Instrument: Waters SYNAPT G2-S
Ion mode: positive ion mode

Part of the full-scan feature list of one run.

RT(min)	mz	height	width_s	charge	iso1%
1.79	101.9399	4.2e2	53	-	-
1.79	251.8994	4.0e2	25	-	-
1.79	188.9377	3.9e2	68	-	-
1.79	246.8931	3.7e2	28	-	-
1.79	310.9372	3.3e2	36	-	-
1.79	262.8583	3.2e2	31	-	-
1.79	243.8981	3.0e2	31	-	-
1.79	103.9558	2.8e2	49	-	-
1.84	173.0786	3.3e3	28	-	-
1.84	227.0786	1.3e3	32	-	-
1.84	159.9575	4.4e2	51	-	-
1.92	197.9129	3.5e2	40	-	-
2.04	244.1172	3.2e3	15	-	-
2.04	111.9685	4.4e2	68	-	-
2.12	157.0837	2.5e3	29	-	-
2.18	225.1090	3.4e3	25	-	-
2.18	213.1090	1.6e3	34	-	-
2.32	245.1356	3.8e3	16	-	-
2.32	259.1143	1.2e3	29	-	-
2.46	221.1377	2.1e3	25	-	-
2.46	265.1641	1.4e3	20	-	-
2.46	309.1900	1.2e3	29	-	-
2.46	171.0994	8.9e2	29	-	-
2.52	283.1138	1.2e3	17	-	-
2.52	747.3605	6.4e2	20	-	-
2.60	169.0846	9.1e2	13	-	-
2.60	193.9296	3.8e2	81	-	-
2.66	220.1114	4.7e2	62	-	-
2.74	784.5912	1.2e3	33	-	-
2.74	347.1645	9.7e2	12	-	-
2.74	585.7109	9.0e2	23	-	-
2.74	630.1665	6.1e2	28	2	52
2.74	563.2302	5.8e2	28	-	-
2.79	225.0430	3.5e3	20	-	-
2.79	574.2197	2.1e3	23	2	60
2.79	271.1137	1.6e3	28	-	-
2.79	589.6862	1.1e3	28	2	66
2.79	194.0020	8.1e2	21	-	-
2.79	112.9666	5.4e2	149	-	-
2.87	585.2105	1.4e3	25	2	50
2.87	582.2036	1.2e3	20	2	43
2.87	270.9064	5.9e2	65	-	-
2.87	589.6770	5.8e2	28	-	-
2.87	782.7841	4.5e2	33	-	-
2.87	313.8808	2.2e2	40	-	-
2.93	125.9862	9.1e2	225	-	-
2.93	629.6629	7.9e2	28	1	40
2.93	102.0130	7.8e2	148	-	-
2.93	622.1780	7.6e2	28	-	-
2.93	113.9401	3.4e2	40	-	-
2.99	303.1765	2.7e3	15	-	-
2.99	667.1833	5.3e2	25	-	-
2.99	221.0768	3.9e2	20	-	-
3.07	141.9585	1.3e3	285	-	-
3.07	282.2201	3.6e2	20	-	-
3.07	216.9316	2.7e2	20	-	-
3.13	421.2389	2.5e3	16	-	-
3.13	246.8951	5.1e2	68	-	-
3.13	158.1173	2.8e2	76	-	-
3.13	110.0086	2.7e2	28	-	-
3.13	349.1821	2.3e2	32	-	-
3.21	223.0937	2.3e3	16	-	-
3.21	317.1549	1.1e3	32	-	-
3.21	435.2179	6.7e2	36	-	-
3.21	650.6551	5.8e2	20	3	158
3.21	771.2943	3.3e2	20	-	-
3.21	225.9108	2.9e2	84	-	-
3.26	347.2029	3.3e3	16	-	-
3.26	250.8993	2.0e3	136	-	-
3.26	149.9065	6.5e2	60	-	-
3.26	185.9271	3.7e2	64	-	-
3.26	109.9695	3.2e2	28	-	-
3.26	252.8963	3.1e2	32	-	-
3.26	273.8542	2.5e2	20	-	-
3.26	134.9425	2.3e2	20	-	-
3.34	168.9171	3.4e2	56	-	-
3.34	217.8853	2.0e2	25	-	-
3.34	311.9342	2.0e2	73	-	-
3.40	361.1813	9.1e2	20	-	-
3.40	271.1508	8.3e2	12	-	-
3.40	191.9318	5.8e2	69	-	-
3.40	156.0423	5.4e2	36	-	-
3.40	197.9093	5.2e2	40	-	-
3.40	199.1802	4.7e2	120	-	-
3.40	177.9010	3.4e2	153	-	-
3.40	110.9759	3.3e2	28	-	-
3.40	310.9359	2.7e2	33	-	-
3.40	195.9289	2.6e2	28	-	-
3.40	193.9370	2.3e2	41	-	-
3.40	830.2378	2.1e2	33	-	-
3.46	135.0440	1.3e3	36	-	-
3.46	137.9643	3.7e2	180	-	-
3.46	169.9327	2.9e2	105	-	-
3.46	152.9218	2.4e2	140	-	-
3.54	207.0984	4.0e2	56	-	-
3.54	215.9784	3.6e2	43	-	-
3.54	192.9304	2.8e2	84	-	-
3.54	296.9047	1.8e2	40	-	-
3.54	221.1603	1.6e2	36	-	-
3.59	229.1407	2.5e3	21	1	15
3.59	391.2287	2.3e3	25	1	25
3.59	209.9401	7.2e2	51	-	-
3.59	201.8874	3.5e2	101	-	-
3.67	114.9710	1.5e3	273	-	-
3.67	243.1208	1.1e3	25	-	-
3.67	101.9640	4.9e2	41	-	-
3.67	243.8850	3.8e2	60	-	-
3.67	357.8428	3.8e2	56	-	-
3.67	125.9722	3.0e2	51	-	-
3.67	263.9041	2.7e2	76	-	-
3.67	308.8678	2.4e2	23	-	-
3.67	145.9299	2.3e2	25	-	-
3.73	405.2068	5.4e2	28	-	-
3.73	140.9897	3.2e2	32	-	-
3.73	262.8558	2.9e2	69	-	-
3.73	206.9471	2.9e2	51	-	-
3.73	243.8975	2.8e2	93	-	-
3.73	142.9871	2.6e2	43	-	-
3.73	121.9574	2.4e2	25	-	-
3.73	104.9539	2.3e2	68	-	-
3.73	157.8901	2.2e2	28	-	-
3.73	253.9245	2.0e2	23	-	-
3.81	223.0935	1.5e3	20	-	-
3.81	307.8604	5.2e2	101	-	-
3.81	241.8829	4.3e2	194	-	-
3.81	185.8858	3.1e2	64	-	-
3.87	512.5720	1.0e3	23	3	73
3.87	308.8624	2.5e2	36	-	-
3.87	178.1209	2.4e2	56	-	-
3.93	317.1924	9.4e2	20	-	-
3.93	247.8873	5.4e2	68	-	-
3.93	331.8842	3.4e2	81	-	-
3.93	261.1303	2.4e2	25	-	-
3.93	285.8801	2.0e2	40	-	-
4.00	435.2543	2.0e3	25	1	14
4.00	184.8849	1.4e3	104	-	-
4.00	116.9725	4.7e2	36	-	-
4.00	213.8887	4.5e2	40	-	-
4.00	196.8858	3.6e2	113	-	-
4.00	179.9903	3.3e2	88	-	-
4.00	288.8640	3.1e2	44	-	-
4.00	275.8871	2.9e2	28	-	-
4.00	385.8409	2.3e2	48	-	-
4.00	226.1583	1.8e2	40	-	-
4.00	329.8441	1.5e2	31	-	-
4.06	158.9612	1.5e3	282	-	-
4.06	579.0907	3.8e2	16	-	-
4.06	234.8623	2.9e2	68	-	-
4.06	128.9702	2.1e2	31	-	-
4.14	245.8938	2.7e3	128	-	-
4.14	241.0684	1.1e3	20	-	-
4.14	740.6995	7.0e2	36	-	-
4.14	191.9309	4.8e2	36	-	-
4.14	109.9691	3.7e2	60	-	-
4.14	173.9300	3.5e2	100	-	-
4.14	214.9187	3.0e2	33	-	-
4.14	575.5000	2.3e2	16	-	-
4.14	105.9552	2.3e2	36	-	-
4.14	119.0893	2.3e2	40	-	-
4.20	740.8671	8.7e2	16	-	-
4.20	266.9142	5.0e2	92	-	-
4.20	381.0781	4.1e2	61	-	-
4.20	143.9589	3.7e2	92	-	-
4.20	127.9780	2.3e2	25	-	-
4.28	290.8578	1.7e3	120	-	-
4.28	723.3858	1.5e3	16	-	-
4.28	361.2178	1.2e3	32	-	-
4.28	549.1810	1.1e3	15	-	-
4.28	136.9314	7.0e2	51	-	-
4.28	111.9685	6.1e2	124	-	-
4.28	101.9399	4.4e2	101	-	-
4.28	197.9089	4.2e2	25	-	-
4.34	157.0854	1.9e3	16	-	-
4.34	449.2343	5.4e2	20	-	-
4.34	157.8914	2.3e2	88	-	-
4.39	171.1011	4.0e3	12	-	-
4.39	277.1012	3.9e3	16	-	-
4.39	140.0681	3.4e3	20	-	-
4.47	413.2646	3.3e3	32	1	28
4.47	195.0993	3.0e3	28	-	-
4.47	257.1349	1.3e3	28	-	-
4.47	170.9947	6.2e2	20	-	-
4.47	291.0481	5.9e2	20	-	-
4.47	287.0579	5.3e2	16	-	-
4.47	279.0959	5.2e2	28	-	-
4.47	140.9937	3.7e2	56	-	-
4.47	174.1280	3.0e2	129	-	-
4.53	246.8933	4.8e2	112	-	-
4.53	197.1165	2.9e2	28	-	-
4.53	252.8971	2.5e2	84	-	-
4.61	191.9399	2.5e3	298	-	-
4.61	479.2799	1.1e3	25	-	-
4.61	166.9588	4.9e2	25	-	-
4.61	301.0784	3.0e2	25	-	-
4.61	140.9610	2.8e2	129	-	-
4.61	149.9554	2.1e2	68	-	-
4.67	237.1093	3.6e3	23	-	-
4.67	138.9895	7.3e2	175	-	-
4.67	185.9274	4.2e2	61	-	-
4.67	247.8907	3.4e2	33	-	-
